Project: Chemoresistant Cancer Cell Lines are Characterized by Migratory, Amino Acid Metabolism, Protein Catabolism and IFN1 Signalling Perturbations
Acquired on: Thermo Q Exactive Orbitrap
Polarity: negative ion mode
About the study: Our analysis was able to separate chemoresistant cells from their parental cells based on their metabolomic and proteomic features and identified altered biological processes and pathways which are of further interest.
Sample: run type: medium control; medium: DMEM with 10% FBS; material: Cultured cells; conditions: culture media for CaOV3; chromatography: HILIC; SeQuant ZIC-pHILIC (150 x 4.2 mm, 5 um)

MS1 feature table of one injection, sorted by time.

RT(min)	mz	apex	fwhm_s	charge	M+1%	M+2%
15.49	481.695	8.8e5	10	-	-	-
15.49	550.681	8.7e5	5	-	-	-
15.49	466.677	8.1e5	6	-	-	-
15.49	332.750	8.1e5	6	-	-	-
15.49	402.745	7.8e5	10	-	-	-
15.49	664.556	7.8e5	9	-	-	-
15.49	647.529	7.7e5	5	-	-	-
15.49	622.544	7.7e5	5	-	-	-
15.49	676.509	7.4e5	5	-	-	-
15.49	600.584	7.2e5	9	-	-	-
15.49	405.741	7.1e5	11	-	-	-
15.49	480.671	7.1e5	8	-	-	-
15.49	504.696	7.0e5	10	-	-	-
15.49	456.697	6.9e5	8	-	-	-
15.49	555.635	6.7e5	5	-	-	-
15.49	515.652	6.6e5	4	-	-	-
15.49	793.459	5.8e5	5	-	-	-
15.49	547.631	5.7e5	5	-	-	-
15.49	650.525	5.3e5	5	-	-	-
15.49	400.839	5.1e5	10	-	-	-
15.49	509.674	4.9e5	10	-	-	-
15.49	852.381	4.6e5	5	-	-	-
15.49	508.623	4.3e5	5	-	-	-
15.51	330.753	2.8e6	8	-	-	-
15.51	562.587	2.5e6	8	-	-	-
15.51	552.636	2.4e6	11	-	-	-
15.51	426.707	2.1e6	9	-	-	-
15.51	446.670	2.1e6	8	-	-	-
15.51	608.596	2.0e6	11	-	-	-
15.51	558.593	1.9e6	6	-	-	-
15.51	534.669	1.9e6	14	1	41	-
15.51	610.594	1.8e6	9	-	-	-
15.51	364.754	1.7e6	7	-	-	-
15.51	482.667	1.7e6	10	-	-	-
15.51	382.720	1.7e6	9	-	-	-
15.51	798.416	1.5e6	5	-	-	-
15.51	488.684	1.5e6	10	-	-	-
15.51	544.622	1.5e6	9	-	-	-
15.51	540.624	1.5e6	9	-	-	-
15.51	564.584	1.4e6	7	-	-	-
15.51	528.676	1.3e6	9	-	-	-
15.51	468.674	1.3e6	8	-	-	-
15.51	436.718	1.3e6	14	-	-	-
15.51	519.660	1.2e6	6	-	-	-
15.51	487.673	1.2e6	7	-	-	-
15.51	404.742	1.1e6	12	-	-	-
15.51	460.696	1.1e6	8	-	-	-
15.51	678.505	1.0e6	6	-	-	-
15.51	469.675	1.0e6	8	-	-	-
15.51	612.591	9.7e5	7	-	-	-
15.51	510.675	9.7e5	9	-	-	-
15.51	525.636	9.6e5	5	-	-	-
15.51	428.704	9.5e5	5	-	-	-
15.51	554.629	9.4e5	8	-	-	-
15.51	512.673	9.1e5	10	-	-	-
15.51	650.586	9.0e5	8	-	-	-
15.51	489.674	8.7e5	7	-	-	-
15.51	787.468	8.1e5	6	-	-	-
15.51	527.633	8.0e5	5	-	-	-
15.51	425.738	7.8e5	9	-	-	-
15.51	648.527	7.1e5	5	-	-	-
15.51	649.525	6.9e5	5	-	-	-
15.51	779.556	6.8e5	5	-	-	-
15.51	820.444	6.8e5	5	-	-	-
15.51	492.718	6.6e5	5	-	-	-
15.51	672.532	6.4e5	6	-	-	-
15.51	545.725	6.1e5	11	-	-	-
15.51	566.581	5.5e5	5	-	-	-
15.51	590.570	5.4e5	5	-	-	-
15.51	785.472	5.1e5	5	-	-	-
15.51	176.826	4.8e5	8	-	-	-
15.51	680.502	4.6e5	5	-	-	-
15.51	573.641	4.6e5	10	-	-	-
15.51	706.544	3.5e5	7	-	-	-
15.52	472.716	2.8e6	16	-	-	-
15.52	312.787	2.8e6	35	-	-	-
15.52	484.665	2.3e6	8	-	-	-
15.52	494.676	2.1e6	13	1	35	-
15.52	458.695	1.7e6	11	-	-	-
15.52	459.692	1.7e6	9	-	-	-
15.52	486.666	1.4e6	9	-	-	-
15.52	520.660	1.4e6	9	-	-	-
15.52	511.674	1.2e6	10	-	-	-
15.52	483.696	1.0e6	11	-	-	-
15.52	648.587	1.0e6	10	-	-	-
15.52	516.651	1.0e6	5	-	-	-
15.52	373.766	8.9e5	5	-	-	-
15.52	646.590	8.7e5	9	-	-	-
15.52	218.878	6.8e5	16	-	-	-
15.52	129.055	6.7e5	19	-	-	-
15.52	696.594	5.5e5	7	-	-	-
15.52	352.783	5.4e5	15	-	-	-
15.54	424.712	2.0e6	9	-	-	-
15.54	588.633	1.9e6	12	-	-	-
15.54	600.640	1.5e6	17	-	-	-
15.54	403.744	1.3e6	13	-	-	-
15.54	394.761	1.1e6	19	-	-	-
15.54	371.757	1.0e6	8	-	-	-
15.54	666.556	1.0e6	9	-	-	-
15.54	424.739	9.9e5	15	-	-	-
